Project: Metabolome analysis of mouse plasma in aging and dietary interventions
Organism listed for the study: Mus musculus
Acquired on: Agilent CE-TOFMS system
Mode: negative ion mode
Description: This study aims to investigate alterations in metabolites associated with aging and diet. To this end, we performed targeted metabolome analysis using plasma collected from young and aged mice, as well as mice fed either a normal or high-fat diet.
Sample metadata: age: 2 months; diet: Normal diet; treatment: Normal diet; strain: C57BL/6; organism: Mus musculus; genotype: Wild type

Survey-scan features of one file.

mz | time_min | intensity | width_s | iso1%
59.983 | 15.71 | 1.5e4 | 33 | -
61.281 | 15.71 | 2.1e3 | 5 | -
60.256 | 15.72 | 6.0e3 | 9 | -
135.032 | 15.72 | 5.7e3 | 11 | -
124.040 | 15.72 | 2.0e3 | 7 | -
60.836 | 15.73 | 2.9e3 | 4 | -
121.624 | 15.73 | 1.7e3 | 6 | -
61.172 | 15.74 | 2.3e3 | 4 | -
194.984 | 15.74 | 2.1e3 | 29 | -
58.656 | 15.75 | 4.0e3 | 7 | -
60.550 | 15.75 | 4.0e3 | 6 | -
61.090 | 15.75 | 3.2e3 | 10 | -
60.854 | 15.75 | 2.6e3 | 5 | -
118.312 | 15.75 | 2.1e3 | 5 | -
92.191 | 15.76 | 4.9e3 | 5 | -
60.369 | 15.76 | 4.9e3 | 5 | -
120.805 | 15.76 | 2.8e3 | 4 | -
122.047 | 15.76 | 2.8e3 | 11 | -
92.392 | 15.76 | 2.6e3 | 8 | -
118.224 | 15.76 | 2.0e3 | 5 | -
117.055 | 15.77 | 2.2e3 | 19 | -
121.541 | 15.77 | 1.9e3 | 3 | -
123.990 | 15.77 | 1.8e3 | 33 | -
59.671 | 15.78 | 1.4e4 | 7 | -
59.540 | 15.80 | 1.9e4 | 7 | -
92.147 | 15.80 | 9.3e3 | 9 | -
60.931 | 15.80 | 2.6e3 | 7 | -
60.605 | 15.81 | 3.6e3 | 6 | -
92.571 | 15.81 | 1.6e3 | 9 | -
59.747 | 15.82 | 1.2e4 | 9 | -
120.664 | 15.83 | 3.3e3 | 7 | -
120.901 | 15.83 | 2.6e3 | 5 | -
118.793 | 15.84 | 1.7e3 | 6 | -
59.860 | 15.85 | 8.8e3 | 8 | -
60.166 | 15.85 | 7.0e3 | 23 | -
120.542 | 15.85 | 3.9e3 | 5 | -
94.992 | 15.85 | 1.7e3 | 30 | -
77.023 | 15.85 | 1.5e3 | 12 | -
60.528 | 15.86 | 3.9e3 | 9 | -
60.994 | 15.87 | 1.8e4 | 14 | -
